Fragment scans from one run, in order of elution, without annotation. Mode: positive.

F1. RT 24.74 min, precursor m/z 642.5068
high [over 20%]: 133.084, 177.110 | mid [5 to 20%]: 117.090, 97.100 | low [up to 5%]: 131.069, 111.116

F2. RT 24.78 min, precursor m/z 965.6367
high [over 20%]: 948.753, 947.707, 483.352, 484.346, 482.326 | mid [5 to 20%]: 341.273, 465.419, 466.389, 930.085, 906.534, 946.431 | low [up to 5%]: 723.555, 464.413, 949.430, 907.595, 490.379, 845.724, 903.631, 709.450, 905.530, 358.317, 904.588, 705.593

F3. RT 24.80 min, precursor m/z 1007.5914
high [over 20%]: 526.330 | mid [5 to 20%]: 465.243, 946.681

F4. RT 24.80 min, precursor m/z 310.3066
high [over 20%]: 310.306 | mid [5 to 20%]: 161.094 | low [up to 5%]: 135.042, 294.139, 228.229, 95.084, 177.053, 109.100, 121.099, 97.099, 206.890, 116.966, 148.849

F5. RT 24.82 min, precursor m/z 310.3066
high [over 20%]: 292.254, 293.313, 252.155, 275.305, 247.167, 251.038, 264.215, 266.225 | mid [5 to 20%]: 281.133, 265.304, 301.170, 222.143, 282.784, 207.062, 214.052, 257.264, 229.039, 205.133, 267.126, 152.136, 269.038, 182.119, 127.064, 234.130, 191.222, 239.202, 137.052, 220.895

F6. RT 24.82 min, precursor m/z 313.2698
high [over 20%]: 313.270 | mid [5 to 20%]: 257.244, 95.084, 109.100 | low [up to 5%]: 239.234, 123.115, 97.100, 137.131, 103.074, 111.115, 221.223, 111.043, 173.008, 151.146, 129.053, 91.053, 125.131, 158.993, 165.162, 117.089, 183.099, 101.058, 282.293, 105.032

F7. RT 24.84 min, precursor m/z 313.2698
high [over 20%]: 257.264, 239.155, 295.197, 281.233, 123.127, 204.980, 109.144 | mid [5 to 20%]: 95.088, 137.143, 263.299, 296.096, 201.064, 253.212, 271.266, 165.036, 149.063, 97.060, 221.263, 111.097, 211.160, 91.104, 151.199, 139.114, 169.088, 193.163, 255.123, 197.103, 195.038

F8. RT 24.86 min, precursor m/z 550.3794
high [over 20%]: 184.071, 104.106 | mid [5 to 20%]: 550.379, 532.369

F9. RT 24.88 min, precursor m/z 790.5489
high [over 20%]: 605.631, 731.630 | mid [5 to 20%]: 591.541, 572.373, 773.729, 184.047, 772.354, 608.327, 730.231, 727.466, 754.694, 760.492 | low [up to 5%]: 776.643, 358.281, 687.518, 690.297, 758.609, 353.265, 307.937, 762.543, 556.173, 354.100, 716.590, 767.526, 341.204, 625.502, 661.540, 606.723

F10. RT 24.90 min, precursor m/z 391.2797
high [over 20%]: 148.930, 279.106, 373.281, 251.031 | mid [5 to 20%]: 261.142, 166.998, 71.075, 195.096, 374.296, 355.364, 260.297, 285.251 | low [up to 5%]: 325.055, 214.178, 177.077, 333.362

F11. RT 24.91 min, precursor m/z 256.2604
high [over 20%]: 256.260, 238.178, 239.151 | mid [5 to 20%]: 214.030, 220.228, 197.118 | low [up to 5%]: 224.115, 198.118, 85.095, 221.219, 154.096, 167.100

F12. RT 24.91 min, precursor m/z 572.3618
high [over 20%]: 513.287, 104.106, 146.980 | mid [5 to 20%]: 367.316 | low [up to 5%]: 469.262

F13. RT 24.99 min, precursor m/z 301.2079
high [over 20%]: 301.205, 283.230 | mid [5 to 20%]: 284.321, 240.177 | low [up to 5%]: 191.105, 282.230, 217.211, 265.031, 173.226, 259.146, 213.138, 161.109, 237.191, 245.267, 259.961, 203.035, 285.279, 251.911, 243.050, 175.084, 231.139, 274.855, 201.034, 271.244, 181.073

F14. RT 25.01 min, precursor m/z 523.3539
high [over 20%]: 523.357 | mid [5 to 20%]: 505.276, 463.182 | low [up to 5%]: 464.285, 184.062, 465.171, 506.315, 267.073, 462.214, 481.299, 185.049, 211.159, 488.255, 461.553, 492.372

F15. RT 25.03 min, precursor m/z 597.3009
high [over 20%]: 455.182, 579.544, 580.501, 450.258 | mid [5 to 20%]: 541.265, 578.770, 339.324, 356.207, 212.924, 536.918, 313.296, 455.919, 195.201, 367.106, 525.182, 415.138, 409.249, 416.353, 525.836, 440.152, 340.289, 449.416, 443.156, 539.411, 357.328, 214.187, 487.322, 581.128

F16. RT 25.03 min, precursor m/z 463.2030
high [over 20%]: 224.976, 223.975 | mid [5 to 20%]: 463.204, 461.187 | low [up to 5%]: 208.981, 207.972, 222.973

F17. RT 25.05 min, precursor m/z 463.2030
high [over 20%]: 461.200, 445.429 | mid [5 to 20%]: 460.288, 446.189, 407.231, 459.260, 235.170, 443.284, 405.359, 444.300, 406.352 | low [up to 5%]: 421.461, 402.493, 433.413, 403.364

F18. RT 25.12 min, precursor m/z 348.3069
high [over 20%]: 136.060, 305.025 | mid [5 to 20%]: 113.058, 233.042, 261.036, 322.052, 307.007, 215.028, 100.897, 134.976, 122.967, 251.868, 206.028

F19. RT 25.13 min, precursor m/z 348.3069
high [over 20%]: 331.320, 330.329, 152.095, 151.055, 286.295, 247.206, 154.126, 285.212, 133.158 | mid [5 to 20%]: 274.093, 233.119, 195.152, 231.257, 215.146, 265.270, 288.207, 302.364, 271.277, 316.259, 333.189, 242.200, 134.161, 113.077 | low [up to 5%]: 193.088, 162.080, 236.254, 320.348, 261.115

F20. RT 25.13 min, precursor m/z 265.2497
high [over 20%]: 265.249 | mid [5 to 20%]: 222.974, 247.239, 223.975, 97.100 | low [up to 5%]: 95.084, 135.115, 109.100, 111.115, 149.130, 121.100, 123.115, 163.146, 111.079, 137.131, 151.146, 177.161, 165.162, 97.064, 191.176, 224.976, 139.110, 125.095, 125.131, 107.084, 127.110, 181.156, 153.126

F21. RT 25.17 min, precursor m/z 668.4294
high [over 20%]: 613.385, 650.572 | mid [5 to 20%]: 651.500, 637.397, 369.280, 609.369, 610.347, 633.043, 612.550, 441.445, 311.218, 636.654, 614.204, 624.404, 412.071 | low [up to 5%]: 608.442, 341.419, 400.408, 338.265, 557.311, 527.354, 546.389, 583.276, 659.778

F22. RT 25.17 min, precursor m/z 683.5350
high [over 20%]: 582.237, 369.177, 627.275, 638.300, 184.070, 571.211, 543.182 | mid [5 to 20%]: 599.248, 526.175, 313.116, 301.208, 581.235, 341.011, 259.107, 359.026, 427.011, 181.024, 355.064, 353.143, 97.100, 637.121, 108.948, 191.140, 515.149, 257.792, 471.228, 360.974, 167.824

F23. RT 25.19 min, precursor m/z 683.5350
high [over 20%]: 627.355, 638.385, 665.449 | mid [5 to 20%]: 563.593, 427.163, 647.385, 628.295, 369.309, 571.304, 637.452, 625.437, 666.461, 585.444, 640.416, 500.715, 482.393, 624.640 | low [up to 5%]: 611.574, 510.428, 651.566, 598.446, 674.053, 464.995, 367.197, 622.294

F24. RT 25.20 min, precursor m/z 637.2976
high [over 20%]: 581.235, 525.172 | mid [5 to 20%]: 184.071, 393.081, 637.297, 337.019 | low [up to 5%]: 469.111

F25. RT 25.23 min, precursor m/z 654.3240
high [over 20%]: 637.370, 636.685, 635.574 | mid [5 to 20%]: 354.311, 598.273, 619.384, 311.330, 340.204, 309.229, 569.278, 596.338, 484.815, 594.553, 398.190, 484.051, 577.543, 601.577, 416.325, 262.100, 225.086, 617.478 | low [up to 5%]: 608.258, 589.527, 422.243, 508.710, 579.312, 222.155, 434.323

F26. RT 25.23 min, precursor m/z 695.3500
high [over 20%]: 184.071, 557.432, 506.345 | mid [5 to 20%]: 157.132, 133.085, 185.071, 525.165, 552.280, 352.310, 380.919, 398.044, 523.080, 289.769, 370.290, 276.758, 97.095, 671.681, 142.828, 146.882

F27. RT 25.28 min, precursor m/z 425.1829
high [over 20%]: 407.364, 406.689, 313.225, 408.215 | mid [5 to 20%]: 389.307, 365.343, 369.233, 383.161, 341.167, 305.218, 281.073, 337.122, 219.086, 384.154, 395.396, 327.226, 361.259, 340.214, 380.261, 393.038, 251.956, 413.697, 381.168 | low [up to 5%]: 367.166, 408.893, 368.186, 307.064, 321.098

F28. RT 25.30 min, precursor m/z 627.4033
high [over 20%]: 341.402, 609.376, 542.493, 219.246, 433.249 | mid [5 to 20%]: 610.337, 569.427, 296.222, 295.272, 567.320, 599.606, 469.482, 490.203, 464.342, 503.495, 289.088, 625.373, 571.357, 545.351, 525.574, 585.094, 623.388, 568.711, 203.208, 446.113, 465.218, 349.079, 509.535

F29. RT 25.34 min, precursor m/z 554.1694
high [over 20%]: 537.444, 536.364 | mid [5 to 20%]: 371.016, 492.308, 535.462 | low [up to 5%]: 369.301, 296.276, 449.085

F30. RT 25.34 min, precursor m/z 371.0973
high [over 20%]: 195.033, 285.006, 355.065, 116.967 | mid [5 to 20%]: 266.996, 268.946, 310.992, 309.276, 106.085, 149.043 | low [up to 5%]: 299.057, 329.002, 268.974, 281.048

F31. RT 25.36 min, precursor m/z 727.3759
high [over 20%]: 669.412, 667.370, 668.655 | mid [5 to 20%]: 708.570, 709.425, 628.540, 710.521, 629.601, 683.618, 183.988, 699.417 | low [up to 5%]: 700.277, 471.241, 691.515, 717.452, 543.836, 671.374, 607.456, 647.404, 670.263, 718.200

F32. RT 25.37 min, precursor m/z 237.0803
high [over 20%]: 116.967, 195.033 | mid [5 to 20%]: 134.977

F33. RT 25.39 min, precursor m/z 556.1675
high [over 20%]: 313.116, 311.290, 133.084 | mid [5 to 20%]: 201.110, 122.070, 283.103, 97.099, 104.106, 300.184, 227.045, 451.246, 171.098, 317.196, 245.094, 164.006, 136.952, 365.437, 109.998, 176.008, 276.924, 275.915

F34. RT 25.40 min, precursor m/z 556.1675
high [over 20%]: 538.436, 539.430 | mid [5 to 20%]: 313.113, 371.254, 311.343, 373.104, 381.272, 469.508, 537.512, 299.161 | low [up to 5%]: 498.314, 223.181, 501.199, 521.357, 435.221, 496.308, 520.406, 546.913

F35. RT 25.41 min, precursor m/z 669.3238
high [over 20%]: 614.264, 369.178, 370.181, 558.202, 313.116, 613.259, 181.023 | mid [5 to 20%]: 557.199, 314.119, 283.106, 245.090, 284.109 | low [up to 5%]: 669.319, 189.029

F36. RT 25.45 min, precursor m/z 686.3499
high [over 20%]: 627.265, 571.371, 614.772, 644.306, 630.330, 643.259, 496.436, 627.889, 417.800, 668.389, 429.916, 626.259, 405.348, 667.665, 285.058, 448.081, 669.208, 600.923, 406.266, 652.355, 184.109, 657.035, 349.394, 429.132, 642.376, 335.083 | mid [5 to 20%]: 566.539, 331.098

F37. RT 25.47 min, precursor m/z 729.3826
high [over 20%]: 671.433, 669.577, 711.501, 670.601 | mid [5 to 20%]: 710.808, 712.594, 697.466, 473.380, 686.552, 668.366, 684.312, 667.576, 699.898, 461.053, 483.385, 675.045, 506.488, 451.121, 581.741, 418.355, 617.531, 608.397, 652.475, 589.313, 636.269, 609.548, 701.232, 695.463

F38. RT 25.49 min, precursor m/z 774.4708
high [over 20%]: 184.029, 756.485 | mid [5 to 20%]: 757.539, 747.311, 715.603, 742.388, 707.248, 339.294, 732.641, 555.477, 702.375, 648.556, 380.094, 595.207, 716.391, 731.508, 714.527, 759.905, 572.449 | low [up to 5%]: 450.226, 560.379, 317.396, 691.563, 589.747, 671.856, 556.202, 517.913, 682.317

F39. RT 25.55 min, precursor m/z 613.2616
high [over 20%]: 313.116, 557.198, 613.260, 369.178 | mid [5 to 20%]: 283.106, 181.024, 245.090, 501.137, 189.028 | low [up to 5%]: 227.044, 327.131

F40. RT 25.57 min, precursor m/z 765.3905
high [over 20%]: 184.071, 667.461, 97.075, 191.140 | mid [5 to 20%]: 135.078, 153.089, 327.173, 269.150, 547.252, 429.844 | low [up to 5%]: 761.122, 357.679, 187.216, 693.039, 154.811, 657.896, 258.092, 358.989, 287.033, 322.655, 546.268

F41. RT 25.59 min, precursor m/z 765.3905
high [over 20%]: 667.554, 721.619, 636.394, 747.558, 730.537, 707.443, 705.418, 546.465, 508.834, 694.558, 184.144, 746.495, 706.578, 748.378 | mid [5 to 20%]: 580.555, 755.941, 677.667, 729.701, 708.246, 644.502, 678.661, 680.371, 734.322, 547.384, 712.538, 619.583, 737.652, 624.897

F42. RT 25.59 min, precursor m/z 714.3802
high [over 20%]: 369.178, 313.116, 557.198, 613.260, 181.024 | mid [5 to 20%]: 283.106, 669.322, 245.091, 189.029, 184.071, 191.140, 227.044, 501.137 | low [up to 5%]: 383.194, 353.184, 241.059

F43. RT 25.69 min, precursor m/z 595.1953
high [over 20%]: 184.010, 577.318, 537.421 | mid [5 to 20%]: 535.491, 550.854, 576.186, 563.394, 578.505, 339.115, 509.490, 513.216, 539.287, 519.537, 514.470, 536.583, 510.622, 534.416, 551.728, 562.431, 568.650, 469.948, 401.043, 476.442, 488.055, 538.432, 506.244, 463.318, 185.053

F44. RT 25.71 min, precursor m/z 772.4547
high [over 20%]: 772.449, 184.068, 755.270, 754.529 | mid [5 to 20%]: 712.852, 607.444, 736.416, 642.038, 691.530, 730.626, 631.628, 714.443, 729.641, 710.861, 698.825, 639.776, 628.365, 622.188, 755.913, 554.443, 577.516, 672.517 | low [up to 5%]: 618.612, 711.694, 543.570, 652.434, 747.967, 581.519

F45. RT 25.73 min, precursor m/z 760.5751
high [over 20%]: 184.018 | mid [5 to 20%]: 575.630, 743.628, 742.600, 702.527, 704.447, 603.305, 659.443, 701.516, 505.180, 606.724, 715.459, 547.448, 675.423 | low [up to 5%]: 467.445, 504.200, 281.089, 383.287, 503.199, 697.479, 725.584, 724.422, 716.164, 687.445

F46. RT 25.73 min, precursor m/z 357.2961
high [over 20%]: 287.003, 316.854, 285.006 | mid [5 to 20%]: 267.964, 286.006, 326.849, 268.992, 227.922, 265.249, 121.100, 247.238, 115.037, 95.084, 135.115, 109.100 | low [up to 5%]: 339.285, 341.032, 317.858, 270.971, 149.130, 97.100, 123.115

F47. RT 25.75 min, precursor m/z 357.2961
high [over 20%]: 339.255, 265.251, 283.279, 245.166 | mid [5 to 20%]: 115.018, 268.949, 247.104, 325.232, 132.921, 297.283, 227.200, 267.083, 340.188 | low [up to 5%]: 321.331, 329.237

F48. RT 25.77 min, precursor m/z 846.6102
high [over 20%]: 661.650, 828.519, 759.618 | mid [5 to 20%]: 810.349, 690.569, 829.729 | low [up to 5%]: 687.379, 750.197, 810.977, 761.326, 787.507, 605.704, 790.259, 812.949, 819.235, 823.548, 814.750, 793.464, 802.677, 586.411

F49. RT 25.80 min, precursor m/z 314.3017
high [over 20%]: 297.264 | mid [5 to 20%]: 296.247

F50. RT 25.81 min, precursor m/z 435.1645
high [over 20%]: 228.999, 183.039, 98.983 | mid [5 to 20%]: 210.947, 379.102, 435.163, 165.029, 208.950 | low [up to 5%]: 212.944, 130.085

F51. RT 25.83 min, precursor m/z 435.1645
high [over 20%]: 228.919, 379.086, 322.858, 324.845 | mid [5 to 20%]: 320.897, 183.057, 210.929, 417.237

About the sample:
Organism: Homo sapiens
Acquired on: LTQ Orbitrap Velos
Method: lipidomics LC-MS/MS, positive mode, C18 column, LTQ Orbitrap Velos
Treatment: pandemic H1N1 influenza virus (Cal04)
Material: cultured lung cells, lipid extract
Extract: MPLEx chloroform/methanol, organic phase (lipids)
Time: 7 h
Strain: Calu-3
Title: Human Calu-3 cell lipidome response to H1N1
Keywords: omics, lipidomics, H7N9
